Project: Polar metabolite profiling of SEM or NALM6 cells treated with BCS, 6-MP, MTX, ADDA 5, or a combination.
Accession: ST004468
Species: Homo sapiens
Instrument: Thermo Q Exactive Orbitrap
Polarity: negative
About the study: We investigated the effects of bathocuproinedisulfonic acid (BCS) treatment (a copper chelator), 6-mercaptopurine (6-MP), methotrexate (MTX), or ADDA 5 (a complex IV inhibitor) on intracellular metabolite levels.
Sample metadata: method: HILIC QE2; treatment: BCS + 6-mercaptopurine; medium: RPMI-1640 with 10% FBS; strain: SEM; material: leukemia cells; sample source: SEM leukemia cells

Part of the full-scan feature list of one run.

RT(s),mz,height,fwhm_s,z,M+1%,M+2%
302,395.023,1.3e6,7,-,-,-
303,258.187,5.9e5,10,-,-,-
303,230.996,1.5e6,3,-,-,-
303,258.020,1.2e6,7,-,-,-
303,302.015,7.8e5,5,-,-,-
304,258.999,2.1e6,6,-,-,-
304,257.952,2.0e6,7,-,-,-
304,258.024,1.8e6,6,-,-,-
304,82.996,1.8e6,9,-,-,-
304,140.991,1.6e6,9,-,-,-
304,151.995,1.1e6,7,-,-,-
304,230.080,8.7e5,4,-,-,-
306,153.990,2.3e6,14,-,-,-
306,395.015,1.8e6,19,-,-,-
306,87.996,1.4e6,9,-,-,-
307,307.128,2.2e6,16,-,-,-
307,310.977,1.6e6,4,-,-,-
307,200.984,2.5e6,22,-,-,-
307,258.012,2.4e6,3,-,-,-
307,289.983,1.6e6,13,-,-,-
307,352.981,1.5e6,6,-,-,-
307,201.997,1.0e6,7,-,-,-
307,263.972,1.0e6,9,-,-,-
310,173.008,2.6e6,13,-,-,-
310,189.980,2.0e6,16,-,-,-
310,228.009,2.0e6,10,-,-,-
310,218.991,1.3e6,12,-,-,-
310,217.983,1.3e6,9,-,-,-
311,260.093,1.2e6,23,-,-,-
312,258.999,2.5e6,7,-,-,-
312,168.047,2.2e6,54,-,-,-
312,259.959,1.2e6,7,-,-,-
312,176.014,1.1e6,7,-,-,-
313,233.977,2.6e6,8,-,-,-
313,306.842,2.2e6,6,-,-,-
313,395.023,2.0e6,4,-,-,-
313,247.977,1.9e6,29,-,-,-
313,394.915,1.8e6,10,-,-,-
313,122.026,1.3e6,6,-,-,-
313,257.934,1.3e6,6,-,-,-
313,310.986,1.2e6,12,-,-,-
316,260.969,2.8e6,30,-,-,-
316,259.970,2.5e6,6,-,-,-
316,257.951,2.4e6,6,-,-,-
316,274.000,2.1e6,7,-,-,-
316,258.016,1.8e6,4,-,-,-
316,262.983,1.4e6,7,-,-,-
316,275.013,1.3e6,7,-,-,-
316,258.872,1.1e6,23,-,-,-
317,395.015,1.7e6,11,-,-,-
317,261.222,1.0e6,29,-,-,-
317,255.253,4.9e5,7,-,-,-
319,259.998,9.7e5,9,-,-,-
319,154.997,2.6e6,19,-,-,-
319,305.979,1.8e6,30,-,-,-
319,230.995,1.7e6,6,-,-,-
319,307.126,1.6e6,6,-,-,-
319,153.947,1.3e6,9,-,-,-
319,289.983,1.1e6,17,-,-,-
319,262.977,9.3e5,6,-,-,-
320,394.924,2.0e6,7,-,-,-
320,395.946,1.9e6,14,-,-,-
320,259.968,2.6e6,9,-,-,-
320,151.995,2.5e6,9,-,-,-
320,200.984,2.1e6,22,-,-,-
320,140.992,2.0e6,9,-,-,-
320,227.011,1.2e6,9,-,-,-
320,259.866,1.0e6,6,-,-,-
320,302.015,8.4e5,10,-,-,-
321,395.941,2.3e6,14,-,-,-
322,178.993,1.5e6,6,-,-,-
322,257.934,1.4e6,3,-,-,-
323,258.025,2.1e6,12,-,-,-
323,257.948,1.9e6,7,-,-,-
323,147.031,1.9e6,10,-,-,-
326,258.012,2.1e6,13,-,-,-
326,306.843,1.8e6,16,-,-,-
326,394.915,1.7e6,5,-,-,-
327,395.167,2.4e6,4,-,-,-
328,205.975,2.2e6,12,-,-,-
328,189.980,1.9e6,9,-,-,-
328,257.939,1.9e6,9,-,-,-
328,198.015,1.8e6,7,-,-,-
328,140.992,1.5e6,10,-,-,-
328,217.983,1.5e6,6,-,-,-
329,215.988,2.3e6,12,-,-,-
329,147.016,1.4e6,12,-,-,-
329,78.906,1.2e6,6,-,-,-
329,153.947,1.2e6,10,-,-,-
329,263.972,1.0e6,12,-,-,-
330,492.933,1.9e6,4,-,-,-
330,139.031,1.4e6,20,-,-,-
330,140.052,1.0e6,9,-,-,-
332,259.964,1.5e6,39,-,-,-
332,302.014,6.0e5,7,-,-,-
332,138.982,2.3e6,9,-,-,-
332,138.970,1.4e6,10,-,-,-
332,231.997,1.2e6,5,-,-,-
333,307.128,2.7e6,9,-,-,-
333,88.107,2.7e6,6,-,-,-
333,139.024,2.6e6,27,-,-,-
333,230.995,2.3e6,4,-,-,-
333,164.019,2.3e6,12,-,-,-
333,154.048,1.7e6,9,-,-,-
335,130.089,1.6e6,7,-,-,-
335,261.990,1.4e6,16,-,-,-
335,257.943,1.1e6,6,-,-,-
336,396.175,9.5e5,9,-,-,-
336,257.948,1.4e6,9,-,-,-
338,258.024,2.4e6,4,-,-,-
338,233.977,2.2e6,6,-,-,-
338,309.993,2.1e6,6,-,-,-
338,257.934,1.2e6,8,-,-,-
338,246.969,1.2e6,6,-,-,-
338,288.975,9.4e5,6,-,-,-
339,205.975,2.7e6,9,-,-,-
339,207.983,2.4e6,22,-,-,-
339,173.008,2.1e6,17,-,-,-
339,76.748,1.9e6,19,-,-,-
339,108.005,1.9e6,25,-,-,-
339,138.970,1.6e6,14,-,-,-
339,218.991,1.5e6,12,-,-,-
340,263.972,9.6e5,6,-,-,-
341,394.751,2.5e6,3,-,-,-
341,176.985,2.4e6,12,-,-,-
341,212.018,2.2e6,13,-,-,-
341,262.982,1.7e6,4,-,-,-
341,189.980,1.7e6,19,-,-,-
341,272.002,1.2e6,6,-,-,-
341,286.971,1.1e6,7,-,-,-
341,202.996,8.9e5,6,-,-,-
343,140.992,1.4e6,14,-,-,-
343,475.002,1.3e6,3,-,-,-
343,175.977,9.4e5,6,-,-,-
345,395.179,2.7e6,6,-,-,-
345,261.990,1.0e6,12,-,-,-
345,307.130,2.6e6,3,-,-,-
345,205.992,1.5e6,6,-,-,-
345,258.012,1.3e6,6,-,-,-
345,260.097,1.1e6,4,-,-,-
345,259.966,9.8e5,14,-,-,-
345,230.080,9.4e5,7,-,-,-
345,227.000,6.2e5,4,-,-,-
346,154.998,2.3e6,14,-,-,-
348,246.970,9.6e5,4,-,-,-
348,230.009,8.0e5,3,-,-,-
349,395.167,1.6e6,7,-,-,-
349,262.983,1.6e6,7,-,-,-
349,243.985,1.2e6,6,-,-,-
349,147.016,1.1e6,6,-,-,-
349,227.011,9.2e5,3,-,-,-
349,245.039,7.8e5,8,-,-,-
349,257.935,7.4e5,4,-,-,-
350,475.002,8.5e5,7,-,-,-
351,272.002,2.8e6,8,-,-,-
351,213.983,2.4e6,4,-,-,-
351,124.988,2.1e6,4,-,-,-
351,182.010,2.0e6,53,-,-,-
351,164.019,1.4e6,9,-,-,-
351,148.995,8.9e5,9,-,-,-
351,333.042,8.0e5,6,-,-,-
351,242.005,6.2e5,5,-,-,-
352,274.000,2.3e6,3,-,-,-
352,395.995,1.2e6,6,-,-,-
352,306.843,1.0e6,6,-,-,-
352,258.874,5.1e5,7,-,-,-
353,413.084,1.1e6,4,-,-,-
353,291.975,7.0e5,6,-,-,-
353,382.966,6.9e5,6,-,-,-
353,436.045,5.6e5,3,-,-,-
353,259.872,5.1e5,6,-,-,-
354,586.993,1.6e6,2,-,-,-
354,380.986,1.6e6,5,-,-,-
355,137.106,1.5e6,17,-,-,-
355,198.015,1.3e6,19,-,-,-
355,108.005,1.2e6,7,-,-,-
355,126.987,6.9e5,10,-,-,-
355,279.987,3.4e5,4,-,-,-
358,272.002,2.5e6,6,-,-,-
358,167.006,2.3e6,12,-,-,-
358,258.088,7.5e5,4,-,-,-
358,165.998,4.4e5,7,-,-,-
358,299.035,2.8e5,4,-,-,-
359,130.042,7.2e5,6,-,-,-
359,212.076,6.3e5,31,-,-,-
361,246.006,3.6e5,11,-,-,-
362,258.978,2.0e6,4,-,-,-
362,274.000,1.8e6,7,1,14,10
362,277.990,1.1e6,7,-,-,-
362,277.943,1.0e6,6,-,-,-
362,189.993,7.6e5,6,-,-,-
362,154.982,6.8e5,7,-,-,-
362,134.008,5.5e5,6,-,-,-
362,206.991,3.9e5,6,-,-,-
362,228.997,3.1e5,6,-,-,-
362,118.043,2.9e5,7,-,-,-
362,259.963,2.6e5,9,-,-,-
364,123.016,1.4e6,13,-,-,-
364,258.000,9.7e5,7,-,-,-
364,306.967,8.1e5,6,-,-,-
